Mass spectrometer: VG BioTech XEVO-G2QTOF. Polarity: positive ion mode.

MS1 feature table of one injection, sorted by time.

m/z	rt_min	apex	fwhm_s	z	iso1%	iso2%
149.023	11.20	4.6e2	3	-	-	-
279.233	11.20	4.7e2	3	-	-	-
589.242	11.20	6.6e2	2	-	-	-
295.224	11.20	3.1e2	1	-	-	-
184.985	11.21	3.2e2	2	-	-	-
198.150	11.21	3.0e2	1	-	-	-
289.139	11.21	3.6e2	1	-	-	-
600.415	11.21	3.7e2	2	-	-	-
282.275	11.21	3.2e2	2	-	-	-
226.181	11.22	5.2e2	2	-	-	-
153.139	11.22	4.8e2	1	-	-	-
281.245	11.22	4.7e2	1	-	-	-
501.100	11.22	3.7e2	2	-	-	-
124.087	11.22	6.8e2	4	-	-	-
272.272	11.22	3.9e2	1	-	-	-
170.095	11.22	3.7e2	2	-	-	-
112.087	11.22	4.2e2	0	-	-	-
283.269	11.22	3.6e2	1	-	-	-
354.407	11.22	3.5e2	1	-	-	-
245.120	11.22	3.2e2	1	-	-	-
281.248	11.22	4.5e2	1	-	-	-
479.283	11.22	3.8e2	1	-	-	-
251.185	11.22	3.6e2	2	-	-	-
365.166	11.22	3.0e2	1	-	-	-
181.122	11.22	7.6e2	2	1	13	-
187.124	11.22	3.6e2	2	-	-	-
499.105	11.23	5.4e2	2	-	-	-
235.176	11.23	4.3e2	2	-	-	-
235.185	11.23	3.2e2	0	-	-	-
334.313	11.23	3.0e2	1	-	-	-
499.097	11.23	3.0e2	1	-	-	-
299.199	11.24	4.5e2	1	-	-	-
207.161	11.24	3.1e2	2	-	-	-
158.117	11.24	3.9e2	1	-	-	-
202.180	11.24	4.4e2	5	-	-	-
661.414	11.24	3.4e2	2	-	-	-
299.702	11.24	3.0e2	1	-	-	-
254.159	11.25	3.4e2	1	-	-	-
153.138	11.25	6.6e2	5	-	-	-
130.158	11.25	6.6e2	2	-	-	-
184.988	11.25	3.6e2	1	-	-	-
245.115	11.26	5.5e2	2	-	-	-
191.960	11.26	3.2e2	3	-	-	-
254.154	11.26	4.1e2	2	-	-	-
171.153	11.26	5.2e2	1	-	-	-
270.279	11.27	3.8e2	1	-	-	-
279.233	11.27	3.7e2	1	-	-	-
349.176	11.27	3.9e2	2	-	-	-
236.141	11.27	4.1e2	1	-	-	-
136.020	11.28	3.1e2	3	-	-	-
271.270	11.28	3.5e2	1	-	-	-
289.141	11.29	4.3e2	1	-	-	-
423.307	11.29	4.0e2	1	-	-	-
385.344	11.29	3.7e2	2	-	-	-
112.084	11.29	3.2e2	2	-	-	-
181.123	11.29	4.1e2	1	-	-	-
245.108	11.29	3.0e2	1	-	-	-
153.134	11.30	3.8e2	1	-	-	-
565.143	11.30	3.0e2	1	-	-	-
245.115	11.30	5.2e2	1	-	-	-
423.304	11.30	4.8e2	2	-	-	-
271.280	11.30	3.6e2	1	-	-	-
254.153	11.30	3.9e2	1	-	-	-
599.402	11.30	4.3e2	1	-	-	-
335.197	11.30	3.2e2	3	-	-	-
181.120	11.30	4.8e2	2	-	-	-
226.178	11.30	4.5e2	2	-	-	-
271.274	11.31	4.1e2	3	-	-	-
299.199	11.31	5.9e2	1	-	-	-
245.118	11.31	4.3e2	1	-	-	-
158.118	11.31	4.0e2	1	-	-	-
283.259	11.31	3.2e2	2	-	-	-
424.299	11.31	3.1e2	1	-	-	-
354.410	11.31	3.0e2	4	-	-	-
479.274	11.31	3.6e2	0	-	-	-
236.140	11.32	3.4e2	2	-	-	-
599.404	11.32	5.5e2	0	-	-	-
226.181	11.32	4.6e2	1	-	-	-
245.113	11.32	4.5e2	1	-	-	-
202.181	11.32	4.1e2	2	-	-	-
367.191	11.32	3.3e2	1	-	-	-
235.180	11.32	3.1e2	4	-	-	-
349.176	11.33	4.5e2	3	-	-	-
153.136	11.33	5.2e2	1	-	-	-
565.140	11.33	3.1e2	2	-	-	-
240.159	11.33	7.6e2	5	-	-	-
349.184	11.33	3.5e2	1	-	-	-
236.145	11.33	3.5e2	2	-	-	-
365.167	11.33	3.2e2	5	-	-	-
158.121	11.33	3.8e2	1	-	-	-
207.160	11.34	3.4e2	2	-	-	-
207.155	11.34	3.1e2	1	-	-	-
279.231	11.34	3.6e2	4	-	-	-
226.182	11.34	3.2e2	1	-	-	-
225.167	11.35	5.7e2	3	-	-	-
279.096	11.35	3.2e2	1	-	-	-
158.117	11.35	4.0e2	1	-	-	-
399.191	11.35	3.1e2	1	-	-	-
202.177	11.36	3.7e2	1	-	-	-
112.086	11.36	4.3e2	3	-	-	-
202.180	11.36	3.6e2	1	-	-	-
124.086	11.36	6.9e2	8	-	-	-
225.168	11.36	5.9e2	6	-	-	-
349.176	11.37	4.3e2	1	-	-	-
422.308	11.37	3.8e2	2	-	-	-
351.194	11.38	4.2e2	2	-	-	-
234.962	11.38	3.6e2	2	-	-	-
289.138	11.38	4.6e2	3	-	-	-
339.345	11.38	4.1e2	2	-	-	-
245.114	11.39	6.8e2	7	-	-	-
207.158	11.39	3.6e2	3	-	-	-
565.140	11.39	4.5e2	0	-	-	-
645.252	11.40	3.7e2	1	-	-	-
349.182	11.40	4.2e2	2	-	-	-
384.344	11.40	3.5e2	2	-	-	-
422.301	11.40	5.5e2	1	-	-	-
349.173	11.40	3.7e2	1	-	-	-
100.075	11.40	3.7e2	1	-	-	-
191.959	11.40	3.5e2	0	-	-	-
254.154	11.41	5.3e2	2	-	-	-
645.243	11.41	3.2e2	1	-	-	-
254.148	11.41	3.1e2	1	-	-	-
609.302	11.41	3.3e2	1	-	-	-
153.140	11.42	5.4e2	2	-	-	-
236.140	11.42	4.4e2	3	-	-	-
353.210	11.42	3.0e2	3	-	-	-
234.961	11.42	3.6e2	1	-	-	-
610.182	11.42	3.4e2	4	-	-	-
422.289	11.42	3.3e2	1	-	-	-
351.186	11.42	3.3e2	0	-	-	-
365.161	11.42	4.0e2	2	-	-	-
565.143	11.42	3.2e2	3	-	-	-
335.198	11.45	5.1e2	3	-	-	-
351.192	11.45	3.2e2	2	-	-	-
234.965	11.45	3.8e2	2	-	-	-
289.141	11.45	4.8e2	3	-	-	-
631.115	11.45	3.1e2	4	-	-	-
354.409	11.45	3.9e2	1	-	-	-
153.138	11.46	6.5e2	5	-	-	-
254.152	11.46	3.4e2	2	-	-	-
422.303	11.46	3.4e2	1	-	-	-
534.324	11.46	3.1e2	1	-	-	-
365.171	11.46	3.1e2	1	-	-	-
236.967	11.46	4.2e2	1	-	-	-
367.188	11.46	3.7e2	1	-	-	-
146.980	11.47	8.0e2	3	-	-	-
293.214	11.47	3.1e2	0	-	-	-
349.177	11.47	6.0e2	1	-	-	-
941.600	11.47	5.0e2	1	-	-	-
534.315	11.47	4.4e2	3	-	-	-
167.032	11.47	3.3e2	1	-	-	-
512.807	11.47	3.1e2	2	-	-	-
279.163	11.47	5.1e2	1	-	-	-
254.156	11.47	4.4e2	1	-	-	-
941.640	11.47	4.6e2	2	-	-	-
490.793	11.47	3.3e2	1	-	-	-
245.116	11.48	8.2e2	4	-	-	-
234.964	11.48	3.3e2	1	-	-	-
289.141	11.48	4.9e2	1	-	-	-
240.161	11.48	4.4e2	2	-	-	-
490.799	11.48	3.2e2	1	2	61	-
431.240	11.48	3.8e2	1	-	-	-
202.182	11.49	3.2e2	1	-	-	-
226.181	11.49	3.9e2	1	-	-	-
512.304	11.49	8.3e2	3	-	-	-
279.159	11.49	7.8e2	3	-	-	-
225.169	11.49	3.6e2	2	-	-	-
284.293	11.49	7.0e2	1	-	-	-
985.638	11.49	6.0e2	5	-	-	-
898.598	11.49	6.0e2	1	-	-	-
479.827	11.49	4.6e2	2	-	-	-
436.341	11.49	3.4e2	2	-	-	-
985.656	11.50	5.6e2	4	-	-	-
254.155	11.50	3.0e2	2	-	-	-
202.180	11.50	3.0e2	3	-	-	-
490.290	11.50	5.8e2	4	1	46	-
501.840	11.50	4.9e2	2	1	17	-
986.638	11.50	4.7e2	1	1	47	-
240.163	11.50	4.4e2	1	1	26	-
513.304	11.50	3.2e2	1	2	34	-
158.120	11.50	3.2e2	1	-	-	-
167.033	11.50	7.6e2	2	-	-	-
409.270	11.50	4.0e2	1	-	-	-
349.177	11.50	3.5e2	1	-	-	-
337.331	11.50	3.4e2	1	-	-	-
245.114	11.50	7.9e2	3	-	-	-
354.411	11.50	3.2e2	1	-	-	-
942.597	11.50	3.2e2	1	-	-	-
338.340	11.50	6.8e2	3	-	-	-
809.540	11.51	8.0e2	1	-	-	-
765.529	11.51	3.8e2	1	-	-	-
943.609	11.51	3.4e2	1	-	-	-
899.597	11.51	3.2e2	2	-	-	-
942.640	11.51	5.0e2	1	-	-	-
245.117	11.51	7.1e2	1	-	-	-
809.554	11.51	7.1e2	1	-	-	-
490.294	11.51	5.1e2	1	-	-	-
943.625	11.51	3.4e2	2	1	40	-
349.180	11.51	3.2e2	1	-	-	-
409.276	11.51	4.5e2	1	-	-	-
876.654	11.51	3.4e2	1	-	-	-
158.115	11.51	3.0e2	1	-	-	-
534.320	11.52	4.1e2	2	1	18	-
501.835	11.52	3.7e2	1	-	-	-
854.577	11.52	6.3e2	2	-	-	-
226.180	11.52	3.8e2	1	-	-	-
941.642	11.52	5.1e2	1	-	-	-
289.143	11.52	5.1e2	2	-	-	-
349.176	11.52	5.0e2	1	1	29	-
282.298	11.52	4.2e2	1	-	-	-
512.810	11.52	3.8e2	1	-	-	-
146.980	11.52	6.7e2	1	-	-	-
236.144	11.52	3.4e2	3	-	-	-
367.186	11.52	3.1e2	1	-	-	-
351.194	11.52	3.7e2	2	-	-	-
810.540	11.53	6.9e2	3	-	-	-
335.208	11.53	3.4e2	1	-	-	-
371.314	11.53	3.2e2	1	-	-	-
240.160	11.53	4.2e2	1	-	-	-
338.334	11.53	3.4e2	1	-	-	-
788.605	11.53	3.3e2	2	-	-	-
512.805	11.54	3.4e2	1	-	-	-
479.821	11.54	3.6e2	1	2	55	-
677.439	11.54	5.9e2	1	-	-	-
941.599	11.54	4.4e2	1	-	-	-
854.550	11.54	4.9e2	1	-	-	-
744.587	11.54	4.2e2	2	-	-	-
367.187	11.54	3.7e2	1	-	-	-
490.292	11.55	5.5e2	4	2	63	-
678.452	11.55	5.2e2	1	-	-	-
986.655	11.55	3.5e2	1	-	-	-
876.658	11.55	3.2e2	1	-	-	-
656.529	11.55	7.0e2	2	-	-	-
854.571	11.55	6.2e2	3	-	-	-
289.143	11.55	4.9e2	4	-	-	-
722.492	11.55	7.3e2	4	1	48	-
941.617	11.55	6.7e2	2	-	-	-
335.198	11.55	6.0e2	3	-	-	-
634.439	11.55	4.9e2	1	-	-	-
700.556	11.56	6.0e2	3	1	39	11
854.591	11.56	3.7e2	1	-	-	-
429.244	11.56	8.0e2	1	-	-	-
898.601	11.56	5.1e2	4	-	-	-
678.459	11.57	7.1e2	1	-	-	-
810.547	11.57	5.8e2	4	-	-	-
338.342	11.57	5.7e2	2	-	-	-
590.407	11.57	5.4e2	1	-	-	-
512.305	11.57	4.5e2	2	-	-	-
457.321	11.57	3.8e2	1	-	-	-
226.179	11.57	5.5e2	1	-	-	-
811.532	11.57	3.1e2	1	-	-	-
245.116	11.57	8.3e2	1	-	-	-
788.614	11.57	3.2e2	1	-	-	-
429.237	11.57	6.9e2	0	-	-	-
656.542	11.57	5.3e2	1	-	-	-
240.161	11.57	4.0e2	2	-	-	-
590.415	11.58	5.7e2	3	-	-	-
146.980	11.58	6.3e2	1	-	-	-
524.452	11.58	5.1e2	2	-	-	-
612.497	11.58	4.7e2	1	-	-	-
941.602	11.58	4.1e2	1	-	-	-
722.506	11.58	3.6e2	1	-	-	-
678.448	11.58	3.5e2	1	-	-	-
236.960	11.58	3.7e2	2	-	-	-
502.363	11.58	3.1e2	1	-	-	-
766.518	11.59	6.4e2	4	-	-	-
568.471	11.59	4.2e2	2	-	-	-
502.344	11.59	3.9e2	1	-	-	-
897.600	11.59	8.0e2	3	-	-	-
722.481	11.59	7.0e2	1	-	-	-
612.511	11.59	4.9e2	2	-	-	-
365.168	11.59	3.9e2	1	-	-	-
546.392	11.59	3.6e2	1	-	-	-
898.577	11.59	3.5e2	1	-	-	-
678.458	11.59	5.0e2	2	-	-	-
381.169	11.59	3.0e2	3	-	-	-
568.479	11.59	6.3e2	1	-	-	-
744.584	11.59	4.3e2	1	-	-	-
941.617	11.60	5.3e2	2	-	-	-
335.201	11.60	4.7e2	1	-	-	-
429.244	11.60	3.5e2	1	-	-	-
236.147	11.60	3.3e2	1	1	28	-
457.340	11.60	4.3e2	2	-	-	-
240.159	11.60	4.2e2	4	-	-	-
351.198	11.60	3.3e2	1	-	-	-
786.483	11.60	3.3e2	1	-	-	-
678.476	11.60	4.4e2	2	-	-	-
700.563	11.60	4.6e2	2	-	-	-
458.334	11.60	4.0e2	3	-	-	-
590.404	11.60	3.9e2	2	-	-	-
786.455	11.60	3.9e2	1	1	75	-
236.142	11.60	3.8e2	1	-	-	-
480.424	11.60	3.2e2	1	-	-	-
171.149	11.61	6.9e2	4	-	-	-
766.504	11.61	4.6e2	2	-	-	-
233.079	11.61	3.2e2	4	-	-	-
363.154	11.61	3.4e2	1	-	-	-
365.176	11.61	3.0e2	1	-	-	-
635.423	11.61	3.9e2	2	-	-	-
679.465	11.61	3.2e2	1	-	-	-
254.155	11.61	4.8e2	2	-	-	-
785.449	11.61	4.8e2	2	-	-	-
338.340	11.61	4.0e2	1	-	-	-
335.192	11.61	3.1e2	2	-	-	-
234.960	11.61	3.0e2	1	-	-	-
281.295	11.62	7.7e2	2	-	-	-
941.630	11.62	3.4e2	1	-	-	-
112.087	11.62	3.3e2	1	-	-	-
786.467	11.62	4.5e2	1	-	-	-
568.486	11.62	3.5e2	1	-	-	-
464.431	11.62	3.0e2	1	-	-	-
457.329	11.62	8.2e2	2	-	-	-
508.458	11.62	3.0e2	3	-	-	-
335.201	11.62	5.3e2	1	-	-	-
289.138	11.62	5.5e2	1	-	-	-
236.142	11.62	4.0e2	0	-	-	-
124.087	11.63	7.0e2	3	-	-	-
765.538	11.63	4.2e2	2	-	-	-
568.480	11.63	3.0e2	2	-	-	-
786.459	11.63	3.7e2	1	-	-	-
351.193	11.63	3.4e2	1	-	-	-
766.524	11.63	4.5e2	1	-	-	-
367.181	11.63	3.6e2	1	-	-	-
809.540	11.63	5.9e2	1	-	-	-
524.451	11.63	3.6e2	1	1	46	-
158.117	11.63	3.2e2	2	-	-	-
677.445	11.64	3.6e2	1	-	-	-
413.301	11.64	7.0e2	1	-	-	-
589.397	11.64	4.9e2	1	-	-	-
254.155	11.64	4.8e2	2	-	-	-
612.507	11.64	3.3e2	1	1	40	-
512.300	11.64	3.2e2	3	-	-	-
338.334	11.64	3.1e2	2	-	-	-
490.291	11.65	3.5e2	2	-	-	-
810.534	11.65	3.2e2	1	-	-	-
589.407	11.65	5.4e2	1	-	-	-
853.572	11.65	4.5e2	1	-	-	-
809.528	11.65	6.4e2	3	-	-	-
335.200	11.65	6.1e2	5	-	-	-
351.194	11.66	3.8e2	1	1	34	-
457.340	11.66	3.4e2	1	1	35	-
589.411	11.66	5.3e2	1	-	-	-
245.118	11.66	7.0e2	1	-	-	-
501.357	11.66	4.8e2	1	-	-	-
158.118	11.66	3.9e2	2	-	-	-
338.343	11.66	3.6e2	4	-	-	-
766.513	11.66	3.3e2	1	-	-	-
354.408	11.66	3.2e2	3	-	-	-
853.544	11.67	3.7e2	1	-	-	-
365.177	11.67	3.4e2	1	-	-	-
721.487	11.67	6.1e2	3	-	-	-
413.300	11.67	4.7e2	1	-	-	-
112.086	11.67	3.8e2	1	-	-	-
289.142	11.67	7.3e2	2	-	-	-
254.152	11.67	4.0e2	2	-	-	-
351.191	11.67	3.6e2	1	-	-	-
399.194	11.67	3.4e2	2	-	-	-
897.600	11.67	3.4e2	1	-	-	-
240.156	11.68	3.6e2	1	-	-	-
809.554	11.68	3.4e2	0	-	-	-
225.168	11.68	4.0e2	4	-	-	-
441.300	11.68	3.4e2	0	-	-	-
351.187	11.68	3.5e2	1	-	-	-
941.639	11.68	3.2e2	1	-	-	-
236.146	11.68	3.0e2	2	-	-	-
853.558	11.69	4.3e2	2	-	-	-
419.320	11.69	7.7e2	1	1	41	-
146.977	11.69	4.1e2	1	-	-	-
501.363	11.69	4.1e2	1	-	-	-
365.169	11.69	5.2e2	1	-	-	-
225.170	11.69	3.8e2	1	-	-	-
363.156	11.69	3.2e2	3	-	-	-
367.187	11.70	5.5e2	2	-	-	-
383.178	11.70	3.2e2	1	-	-	-
391.287	11.70	3.0e2	2	-	-	-
289.139	11.70	3.9e2	2	-	-	-
240.159	11.70	6.3e2	3	-	-	-
809.542	11.70	3.6e2	2	-	-	-
236.143	11.70	3.6e2	1	-	-	-
457.328	11.70	3.3e2	1	-	-	-
381.171	11.70	3.9e2	1	-	-	-
254.154	11.70	4.7e2	2	-	-	-
158.118	11.70	3.1e2	1	-	-	-
351.192	11.71	5.1e2	1	-	-	-
633.441	11.71	4.1e2	1	-	-	-
111.020	11.71	3.8e2	2	-	-	-
413.166	11.71	3.0e2	0	-	-	-
677.470	11.71	3.1e2	2	-	-	-
170.097	11.71	4.2e2	1	-	-	-
225.164	11.71	3.8e2	1	-	-	-
354.404	11.71	3.1e2	0	-	-	-
245.115	11.72	8.1e2	9	-	-	-
130.159	11.72	5.4e2	4	-	-	-
236.140	11.72	4.1e2	2	1	24	-
365.167	11.72	4.7e2	1	-	-	-
458.275	11.72	3.9e2	1	1	45	-
765.526	11.72	3.3e2	1	-	-	-
413.174	11.72	3.1e2	2	-	-	-
335.204	11.73	4.8e2	1	-	-	-
240.155	11.73	3.0e2	1	-	-	-
